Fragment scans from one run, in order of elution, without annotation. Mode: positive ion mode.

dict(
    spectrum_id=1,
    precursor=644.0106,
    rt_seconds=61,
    msms=[(276.864, 913), (309.919, 844), (334.980, 609), (411.801, 747), (455.986, 789), (475.312, 733), (501.988, 816), (518.023, 760), (522.009, 692), (530.741, 443), (540.000, 609), (541.072, 595), (575.828, 1024), (580.272, 1010), (582.052, 374), (584.185, 692), (601.873, 540), (602.030, 5850), (606.652, 650), (617.982, 677), (619.955, 1079), (639.983, 913), (644.013, 10000)]
)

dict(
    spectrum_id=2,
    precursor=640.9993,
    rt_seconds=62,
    msms=[(145.015, 981), (300.990, 1508), (310.996, 897), (333.958, 694), (361.024, 431), (392.780, 526), (431.998, 801), (432.940, 538), (484.961, 814), (496.833, 718), (513.018, 742), (518.017, 550), (522.012, 610), (524.901, 395), (538.016, 634), (541.007, 658), (559.004, 837), (561.001, 610), (561.999, 1148), (582.016, 610), (592.670, 490), (599.941, 419), (601.942, 718), (602.022, 10000), (602.984, 1256), (603.018, 2034), (619.952, 479), (620.010, 729), (620.960, 538), (640.993, 849)]
)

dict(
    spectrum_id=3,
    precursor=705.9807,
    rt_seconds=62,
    msms=[(131.955, 1263), (249.976, 1790), (307.008, 2404), (372.063, 789), (382.902, 772), (432.464, 1053), (452.186, 1088), (517.054, 526), (517.998, 1561), (562.718, 1351), (582.006, 1053), (582.686, 1176), (583.015, 842), (599.977, 1035), (602.011, 2578), (602.041, 2754), (603.044, 1509), (606.043, 842), (622.036, 1158), (634.768, 1140), (641.964, 947), (644.019, 10000), (644.987, 1123), (645.020, 1895), (657.966, 1053), (659.964, 912), (665.948, 1263), (677.993, 1281), (685.978, 4631), (687.980, 1105), (705.986, 7437)]
)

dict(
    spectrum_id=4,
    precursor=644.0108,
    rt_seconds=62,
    msms=[(230.931, 670), (311.954, 1383), (316.950, 1237), (351.955, 728), (395.959, 917), (413.974, 1106), (473.122, 626), (489.858, 815), (491.938, 524), (500.025, 786), (518.008, 1921), (519.999, 1092), (523.011, 553), (539.002, 931), (540.004, 903), (541.009, 873), (553.792, 815), (562.996, 873), (581.931, 801), (583.007, 1077), (583.033, 815), (600.010, 771), (602.025, 5923), (603.012, 524), (603.043, 714), (621.990, 597), (637.978, 1674), (639.928, 408), (639.970, 1383), (640.025, 495), (640.968, 378), (644.009, 10000)]
)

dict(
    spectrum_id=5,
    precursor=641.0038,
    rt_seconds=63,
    msms=[(388.424, 1287), (415.910, 1824), (455.987, 896), (456.798, 994), (458.001, 1075), (477.997, 1613), (511.799, 1124), (517.687, 912), (518.006, 2654), (518.332, 424), (519.058, 831), (540.018, 896), (562.007, 798), (564.626, 1075), (582.019, 537), (583.004, 912), (602.018, 10000), (602.091, 717), (603.027, 2947), (619.968, 896), (640.999, 3696)]
)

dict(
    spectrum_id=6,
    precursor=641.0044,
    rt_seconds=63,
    msms=[(318.309, 939), (320.724, 534), (320.813, 516), (320.950, 516), (321.142, 773), (339.009, 1492), (358.057, 902), (376.776, 1086), (423.044, 608), (424.813, 1400), (432.840, 1013), (476.038, 958), (518.012, 939), (536.347, 1068), (538.007, 865), (538.055, 939), (562.012, 1897), (582.001, 1289), (584.032, 645), (602.023, 10000), (602.081, 1179), (603.009, 1086), (606.132, 1031), (619.958, 1528), (622.029, 2155), (641.004, 4419)]
)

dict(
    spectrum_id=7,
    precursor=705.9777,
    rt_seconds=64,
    msms=[(221.055, 591), (343.084, 841), (393.976, 762), (406.016, 684), (455.997, 736), (459.697, 762), (489.768, 670), (518.009, 736), (582.016, 867), (601.913, 644), (602.020, 2642), (602.970, 920), (622.027, 999), (639.966, 723), (644.009, 7451), (644.893, 434), (644.999, 565), (646.041, 591), (677.023, 578), (677.974, 1012), (685.887, 499), (685.959, 801), (702.973, 684), (705.979, 10000)]
)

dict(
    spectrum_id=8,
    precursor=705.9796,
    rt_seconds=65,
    msms=[(345.894, 1583), (370.870, 958), (382.247, 917), (388.885, 1292), (417.987, 1208), (471.925, 1229), (484.954, 2063), (517.997, 896), (539.988, 979), (540.029, 1166), (542.003, 1646), (562.003, 1166), (576.791, 1395), (582.026, 2500), (585.089, 1771), (594.969, 1896), (601.967, 1562), (602.027, 7397), (603.012, 2438), (603.367, 562), (604.684, 938), (605.039, 1021), (614.993, 792), (622.029, 1000), (643.992, 2084), (644.019, 2896), (644.099, 958), (644.161, 1687), (645.010, 2458), (645.063, 542), (647.018, 979), (665.969, 1542), (685.972, 2542), (704.357, 854), (705.973, 10000)]
)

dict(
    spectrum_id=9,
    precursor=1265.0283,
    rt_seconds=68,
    msms=[(249.013, 1057), (481.170, 1057), (533.761, 557), (598.823, 571), (598.902, 986), (644.014, 10000), (644.162, 914), (645.029, 1428), (705.992, 972), (714.664, 1171), (736.262, 986), (806.595, 685), (851.479, 514), (882.693, 557), (965.830, 400), (1067.561, 914), (1079.579, 700), (1116.312, 886)]
)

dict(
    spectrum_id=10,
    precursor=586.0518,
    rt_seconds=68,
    msms=[(125.992, 1475), (204.972, 1581), (248.973, 1136), (267.956, 1119), (268.937, 906), (309.186, 941), (337.112, 1421), (376.728, 764), (417.223, 462), (456.004, 1421), (462.531, 622), (476.008, 1243), (487.880, 1616), (496.015, 1545), (525.264, 1119), (558.017, 10000), (586.050, 3091)]
)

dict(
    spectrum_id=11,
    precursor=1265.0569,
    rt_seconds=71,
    msms=[(512.826, 990), (524.659, 969), (569.763, 866), (597.910, 948), (601.026, 1113), (622.009, 1031), (623.030, 825), (624.829, 1422), (643.949, 3586), (644.018, 10000), (645.006, 1031), (648.582, 639), (649.621, 536), (817.177, 2247), (860.000, 1031), (1027.963, 742)]
)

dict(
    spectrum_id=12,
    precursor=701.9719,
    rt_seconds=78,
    msms=[(188.996, 1022), (362.771, 767), (394.017, 657), (465.945, 894), (474.933, 803), (507.113, 1478), (520.086, 1003), (525.225, 931), (526.728, 675), (538.525, 602), (541.267, 748), (568.783, 1132), (572.638, 1003), (593.088, 1442), (602.006, 2864), (644.004, 10000), (645.008, 1022), (646.027, 1168), (679.960, 1113), (686.371, 657), (699.938, 949), (699.983, 931)]
)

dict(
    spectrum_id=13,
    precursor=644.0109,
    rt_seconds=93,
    msms=[(259.995, 1094), (286.929, 995), (291.940, 879), (298.984, 713), (309.946, 1128), (316.922, 1111), (332.999, 1327), (354.966, 962), (435.978, 580), (455.993, 1775), (462.962, 829), (478.023, 730), (498.486, 1360), (539.974, 1094), (540.169, 1028), (582.011, 1858), (582.091, 1410), (597.951, 564), (601.959, 829), (602.026, 10000), (603.029, 1028), (603.076, 1377), (619.931, 1194), (619.961, 1592), (620.974, 1028), (639.980, 846), (640.982, 630), (644.014, 8921)]
)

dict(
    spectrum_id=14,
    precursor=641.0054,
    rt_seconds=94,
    msms=[(228.983, 1704), (308.019, 1061), (310.992, 1879), (352.962, 1809), (354.828, 1200), (374.970, 661), (378.188, 1200), (475.992, 870), (477.944, 835), (477.984, 800), (541.830, 1113), (562.012, 1113), (576.984, 835), (582.015, 1113), (583.017, 1322), (598.974, 974), (602.032, 10000), (602.700, 504), (603.028, 4888), (622.026, 2313), (634.928, 1061), (637.981, 1687), (638.889, 522), (641.006, 3025)]
)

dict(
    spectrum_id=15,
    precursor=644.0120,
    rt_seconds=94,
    msms=[(125.996, 1616), (294.808, 1787), (311.964, 2340), (324.962, 2362), (331.956, 1192), (370.001, 1468), (438.005, 1149), (455.955, 723), (456.003, 2128), (458.980, 2106), (480.809, 1490), (483.132, 1085), (512.448, 660), (520.033, 1128), (522.007, 1085), (538.015, 1149), (540.032, 1128), (561.975, 1276), (562.026, 851), (577.964, 1255), (579.966, 1042), (582.049, 2085), (583.066, 872), (599.956, 1064), (601.888, 1553), (602.034, 10000), (603.030, 1255), (617.984, 2128), (622.042, 1255), (637.965, 1383), (639.916, 979), (639.986, 2001), (641.302, 808), (641.938, 1106), (642.056, 723)]
)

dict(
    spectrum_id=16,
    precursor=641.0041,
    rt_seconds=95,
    msms=[(477.948, 548), (477.992, 972), (523.825, 583), (540.000, 1070), (541.029, 354), (558.031, 495), (581.983, 336), (582.039, 354), (596.178, 451), (599.964, 734), (602.019, 10000), (602.089, 486), (603.033, 716), (605.505, 575), (622.027, 884), (637.975, 309), (641.000, 1185)]
)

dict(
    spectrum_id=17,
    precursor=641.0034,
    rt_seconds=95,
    msms=[(290.975, 1666), (301.111, 970), (342.685, 818), (353.777, 864), (390.751, 667), (391.977, 1182), (397.032, 879), (398.954, 1212), (401.829, 742), (479.975, 1000), (538.012, 1924), (540.031, 985), (541.992, 1000), (562.000, 1046), (582.017, 1545), (583.035, 1152), (599.951, 606), (602.019, 10000), (602.265, 985), (603.027, 2698), (604.028, 1197), (622.013, 651)]
)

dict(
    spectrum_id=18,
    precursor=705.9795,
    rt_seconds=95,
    msms=[(298.958, 1132), (379.728, 707), (421.761, 424), (454.001, 679), (475.991, 1104), (477.982, 990), (507.963, 552), (511.183, 1132), (516.738, 707), (520.808, 806), (521.011, 863), (562.003, 396), (582.049, 933), (589.157, 848), (591.110, 679), (601.979, 764), (602.035, 3169), (603.036, 481), (622.011, 834), (622.052, 1372), (639.970, 594), (644.022, 5249), (645.017, 2334), (686.022, 877), (687.997, 1061), (705.990, 10000)]
)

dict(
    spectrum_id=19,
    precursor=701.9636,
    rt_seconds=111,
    msms=[(424.980, 894), (473.927, 1095), (475.151, 1277), (513.932, 1350), (535.940, 1168), (539.999, 912), (562.020, 767), (602.022, 5747), (604.024, 493), (606.533, 1186), (623.045, 1678), (644.019, 10000), (645.005, 1223), (650.851, 1204), (678.001, 912), (685.974, 1533)]
)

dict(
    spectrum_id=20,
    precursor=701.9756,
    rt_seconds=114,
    msms=[(338.079, 2500), (343.213, 1920), (435.828, 1801), (478.025, 1200), (515.939, 1260), (541.937, 1120), (565.698, 680), (567.868, 540), (582.038, 1000), (602.037, 3120), (602.131, 860), (620.144, 660), (622.031, 1020), (622.943, 680), (644.013, 10000), (644.997, 1500), (645.082, 1420), (685.985, 1541)]
)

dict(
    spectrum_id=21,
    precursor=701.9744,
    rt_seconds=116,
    msms=[(156.975, 1666), (171.014, 1666), (339.147, 990), (364.276, 627), (472.882, 1039), (478.204, 891), (488.968, 544), (538.015, 1139), (541.872, 462), (562.014, 1782), (582.019, 1056), (602.035, 2030), (610.203, 660), (622.954, 1122), (623.017, 462), (635.983, 1023), (643.932, 941), (644.016, 10000), (645.014, 594), (675.935, 858), (685.971, 792), (695.931, 429)]
)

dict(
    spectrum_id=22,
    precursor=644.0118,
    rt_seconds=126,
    msms=[(111.006, 1989), (167.905, 1130), (204.966, 738), (206.969, 1054), (254.926, 873), (309.946, 903), (331.963, 873), (338.997, 1085), (373.973, 738), (383.979, 919), (398.983, 1144), (414.957, 934), (415.965, 1115), (417.962, 979), (435.981, 919), (455.983, 1431), (517.857, 994), (518.018, 3284), (521.972, 1009), (522.019, 1220), (536.757, 1039), (540.008, 738), (557.951, 1265), (562.006, 1160), (562.040, 1566), (563.000, 844), (582.018, 2034), (599.962, 1069), (602.034, 10000), (603.018, 768), (603.066, 1099), (619.963, 1175), (620.984, 753), (639.967, 1371), (640.963, 934), (644.006, 2800)]
)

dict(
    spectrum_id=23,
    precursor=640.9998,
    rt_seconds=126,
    msms=[(248.917, 974), (295.917, 800), (319.026, 905), (319.996, 1287), (337.997, 661), (339.920, 974), (350.905, 1287), (350.953, 1113), (373.980, 1252), (393.985, 1026), (395.740, 1235), (395.969, 574), (454.786, 1270), (498.027, 905), (518.030, 1130), (558.003, 2035), (562.023, 748), (563.207, 1809), (583.030, 887), (601.917, 1096), (602.021, 10000), (603.036, 2122), (604.021, 1026), (640.999, 1044)]
)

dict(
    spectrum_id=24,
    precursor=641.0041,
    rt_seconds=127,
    msms=[(159.008, 751), (190.018, 931), (282.898, 995), (333.933, 709), (432.986, 804), (492.385, 709), (539.994, 1523), (548.787, 349), (555.203, 646), (562.015, 614), (600.107, 624), (601.094, 518), (602.021, 10000), (602.176, 624), (603.015, 2952), (605.138, 307), (617.976, 920), (619.974, 423), (623.919, 529), (631.509, 793), (637.973, 349), (641.002, 910)]
)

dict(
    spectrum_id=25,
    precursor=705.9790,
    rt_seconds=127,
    msms=[(248.971, 906), (326.957, 758), (341.029, 924), (344.022, 1331), (371.967, 758), (374.967, 610), (455.972, 795), (476.966, 1183), (496.977, 1442), (497.988, 832), (509.943, 1904), (517.941, 906), (539.008, 906), (539.981, 665), (544.558, 887), (544.881, 998), (552.939, 961), (560.958, 1183), (561.879, 1109), (566.033, 665), (572.946, 814), (582.025, 2717), (583.025, 1091), (599.030, 961), (602.017, 9463), (603.011, 2255), (622.056, 1091), (644.016, 9688), (644.956, 610), (645.019, 2681), (659.953, 555), (685.981, 2218), (705.987, 10000)]
)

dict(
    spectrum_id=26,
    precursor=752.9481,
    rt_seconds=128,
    msms=[(125.977, 1619), (386.863, 1205), (416.919, 881), (422.825, 1763), (510.912, 971), (514.670, 809), (519.999, 737), (534.896, 1223), (539.941, 756), (540.017, 1169), (575.127, 971), (587.489, 845), (589.700, 989), (601.944, 1385), (602.027, 1691), (603.010, 989), (604.771, 1133), (619.962, 953), (622.022, 1456), (626.023, 989), (629.042, 828), (640.993, 1151), (644.002, 1600), (677.995, 1996), (685.972, 1241), (689.956, 1277), (695.891, 809), (705.992, 10000), (707.938, 792), (711.939, 2825), (713.937, 899), (714.004, 917), (715.082, 756), (715.947, 1061), (729.948, 1565), (731.960, 899)]
)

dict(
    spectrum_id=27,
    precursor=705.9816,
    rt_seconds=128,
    msms=[(266.187, 1470), (274.923, 1126), (341.223, 1851), (383.896, 1260), (384.016, 1641), (396.904, 1412), (420.879, 782), (455.990, 1355), (456.021, 1145), (456.979, 840), (490.741, 1488), (496.318, 1718), (539.021, 1278), (542.793, 1260), (562.018, 1412), (578.880, 1221), (582.013, 687), (590.843, 1680), (601.963, 1794), (602.021, 9790), (602.163, 1660), (602.231, 992), (603.020, 2310), (617.034, 935), (622.016, 1545), (623.028, 1011), (631.984, 1584), (643.919, 935), (644.007, 8701), (645.016, 2423), (657.962, 954), (665.993, 974), (685.960, 1298), (686.966, 1488), (703.998, 801), (705.979, 10000)]
)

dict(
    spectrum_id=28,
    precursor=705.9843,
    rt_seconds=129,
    msms=[(168.005, 911), (263.936, 672), (300.051, 812), (328.679, 854), (393.981, 476), (402.005, 434), (409.910, 588), (411.830, 420), (455.004, 1190), (475.971, 938), (497.982, 728), (511.963, 658), (518.000, 1232), (538.030, 756), (550.001, 462), (579.965, 574), (582.021, 1555), (600.595, 448), (602.030, 5054), (602.708, 869), (603.032, 1527), (603.972, 714), (604.039, 714), (614.995, 504), (622.021, 1737), (644.018, 7632), (645.013, 1666), (665.978, 994), (677.985, 1050), (685.946, 714), (705.987, 10000)]
)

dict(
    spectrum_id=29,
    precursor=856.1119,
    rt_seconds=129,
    msms=[(212.872, 897), (234.083, 1664), (310.847, 1401), (328.962, 972), (366.243, 916), (553.945, 1028), (566.406, 1552), (592.860, 897), (602.022, 1794), (602.622, 598), (608.993, 1047), (622.017, 1140), (644.004, 10000), (645.024, 2224), (649.899, 804), (656.634, 617), (679.973, 617), (691.454, 822), (695.961, 692), (698.926, 505), (701.054, 1345), (704.831, 1196), (707.139, 991), (712.055, 1215), (713.969, 673), (756.893, 972), (771.949, 991)]
)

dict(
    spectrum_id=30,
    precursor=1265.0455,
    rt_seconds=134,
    msms=[(306.862, 878), (411.798, 913), (414.973, 1066), (512.707, 621), (535.120, 656), (622.024, 1382), (644.010, 10000), (645.011, 3032), (645.401, 421), (645.469, 351), (830.354, 714), (838.931, 984), (864.876, 703), (945.935, 867), (986.885, 867), (988.621, 797), (1055.503, 398), (1085.593, 574), (1107.316, 468)]
)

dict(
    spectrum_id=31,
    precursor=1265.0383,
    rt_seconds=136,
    msms=[(189.048, 806), (209.107, 850), (517.088, 1410), (585.065, 515), (610.641, 995), (627.769, 582), (638.973, 1141), (644.015, 10000), (645.022, 1824), (659.295, 324), (661.763, 682), (773.665, 649), (841.879, 526), (862.760, 772), (1039.422, 515), (1085.621, 604), (1168.578, 760), (1168.901, 839)]
)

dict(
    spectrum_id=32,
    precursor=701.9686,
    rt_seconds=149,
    msms=[(318.868, 1736), (345.084, 1805), (350.882, 1250), (373.016, 920), (428.724, 590), (538.031, 504), (540.002, 989), (541.973, 712), (558.032, 868), (578.953, 903), (582.023, 972), (601.945, 2622), (602.004, 1719), (622.033, 469), (639.944, 1233), (644.001, 10000), (644.131, 1615), (644.892, 781), (645.008, 1163), (656.659, 642), (665.981, 660), (685.951, 1528), (685.978, 1476), (696.997, 903)]
)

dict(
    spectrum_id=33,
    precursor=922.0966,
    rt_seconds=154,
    msms=[(213.122, 308), (244.946, 597), (299.141, 424), (300.927, 443), (301.077, 10000), (301.123, 353), (302.074, 1143), (303.076, 1227), (324.050, 360), (403.019, 469), (453.968, 437), (473.063, 398), (504.977, 373), (557.808, 430), (573.862, 417), (574.963, 353), (587.073, 366), (589.949, 347), (622.050, 398), (639.970, 302), (644.008, 931), (645.036, 340), (662.136, 475), (673.056, 334), (717.880, 495), (731.798, 411), (782.928, 340), (801.819, 360), (821.160, 411), (844.785, 520), (848.929, 379)]
)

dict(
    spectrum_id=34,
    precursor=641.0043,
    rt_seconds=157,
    msms=[(221.075, 652), (276.950, 444), (299.111, 535), (309.936, 471), (322.777, 508), (328.997, 898), (329.969, 444), (334.005, 716), (388.930, 426), (393.964, 526), (393.983, 544), (432.969, 517), (436.217, 798), (461.017, 626), (477.135, 689), (498.017, 526), (537.998, 462), (541.048, 508), (541.986, 680), (577.944, 652), (581.966, 580), (582.015, 1415), (583.010, 580), (601.901, 589), (602.023, 10000), (602.095, 508), (602.960, 490), (603.026, 2158), (604.035, 535), (620.227, 698), (620.994, 462), (637.972, 834)]
)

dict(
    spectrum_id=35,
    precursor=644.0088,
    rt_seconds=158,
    msms=[(123.994, 1318), (173.963, 895), (227.907, 624), (249.997, 755), (269.983, 795), (270.978, 624), (290.924, 875), (291.119, 744), (301.073, 553), (320.988, 926), (325.994, 563), (333.969, 533), (371.968, 563), (392.057, 926), (455.994, 583), (467.990, 805), (518.020, 1207), (521.996, 744), (538.044, 805), (539.958, 805), (540.026, 895), (562.023, 634), (562.057, 926), (599.969, 875), (601.943, 805), (602.027, 10000), (603.026, 2495), (604.020, 975), (617.993, 845), (619.957, 664), (622.061, 593), (637.980, 1730), (639.930, 543), (639.986, 1338), (640.976, 1277), (641.495, 603)]
)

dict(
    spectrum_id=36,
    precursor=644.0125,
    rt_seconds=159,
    msms=[(165.941, 983), (270.754, 1201), (280.974, 1638), (287.924, 1108), (370.962, 999), (371.099, 842), (371.985, 1170), (373.968, 1108), (387.952, 889), (392.961, 1046), (403.170, 842), (413.959, 1061), (414.926, 889), (424.952, 1030), (433.999, 1154), (455.975, 2668), (456.989, 1061), (457.979, 905), (482.941, 1046), (518.004, 2917), (537.718, 1014), (538.018, 1420), (540.004, 2747), (541.033, 1186), (562.012, 1981), (579.962, 905), (582.025, 2402), (599.947, 1077), (601.951, 1514), (602.021, 10000), (603.040, 3760), (620.001, 1373), (637.960, 1669), (639.963, 2200), (641.010, 905), (644.012, 8892)]
)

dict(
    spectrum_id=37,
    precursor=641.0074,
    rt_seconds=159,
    msms=[(168.005, 492), (262.909, 437), (300.986, 697), (328.940, 424), (329.794, 471), (371.962, 505), (388.719, 369), (392.959, 417), (416.843, 301), (453.729, 328), (462.090, 458), (477.978, 410), (504.828, 478), (512.941, 526), (518.008, 710), (522.011, 437), (539.011, 341), (540.009, 328), (543.888, 321), (558.011, 458), (581.998, 307), (582.027, 307), (596.021, 396), (597.009, 362), (599.954, 417), (601.935, 301), (602.021, 10000), (603.028, 1619), (621.948, 581), (621.997, 341), (637.969, 451), (640.998, 4304)]
)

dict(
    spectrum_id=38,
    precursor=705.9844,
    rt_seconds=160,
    msms=[(348.830, 922), (369.130, 974), (371.967, 416), (372.028, 364), (393.968, 454), (412.962, 1234), (457.975, 961), (464.151, 507), (467.144, 1312), (475.061, 883), (538.894, 623), (553.940, 701), (561.982, 740), (562.016, 688), (562.996, 1338), (601.093, 701), (602.023, 4570), (622.046, 870), (639.980, 533), (644.003, 10000), (645.004, 1169), (646.069, 454), (647.010, 1000), (659.961, 2559), (685.936, 961), (685.974, 1403), (705.989, 3572)]
)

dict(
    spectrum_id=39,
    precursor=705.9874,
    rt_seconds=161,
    msms=[(99.042, 1136), (99.992, 1864), (176.868, 814), (278.987, 864), (355.072, 1187), (373.007, 1034), (390.159, 916), (411.945, 729), (412.003, 1254), (477.956, 1169), (509.790, 559), (510.851, 576), (513.998, 1526), (519.953, 1119), (524.258, 847), (539.998, 1440), (558.000, 1169), (582.016, 3101), (602.018, 2898), (603.014, 1271), (619.981, 864), (639.990, 712), (644.009, 10000), (645.003, 1492), (657.965, 881), (657.996, 932), (659.945, 1119), (677.981, 1729), (685.981, 712), (705.992, 5068)]
)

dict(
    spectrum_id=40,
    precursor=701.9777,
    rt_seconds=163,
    msms=[(343.226, 735), (393.952, 965), (401.182, 827), (416.125, 1087), (436.052, 827), (439.034, 1225), (454.098, 1087), (498.002, 1593), (505.970, 704), (506.887, 735), (513.023, 858), (520.973, 689), (561.989, 766), (573.926, 674), (582.010, 597), (601.947, 1057), (602.028, 1807), (621.833, 873), (622.010, 643), (639.968, 1103), (643.953, 873), (644.010, 10000), (644.080, 1103), (644.168, 1194), (644.940, 704), (645.003, 1317), (656.936, 505), (657.992, 1240), (677.967, 1057), (678.010, 1087), (685.984, 903), (699.057, 1057)]
)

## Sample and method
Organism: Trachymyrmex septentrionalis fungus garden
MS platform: maXis
Run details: method: C18 UHPLC, maXis Q-TOF ESI; material: fungus garden; extract: DCM:MeOH 2:1
Title: 20180213 NSF FGA metadata MassIVE
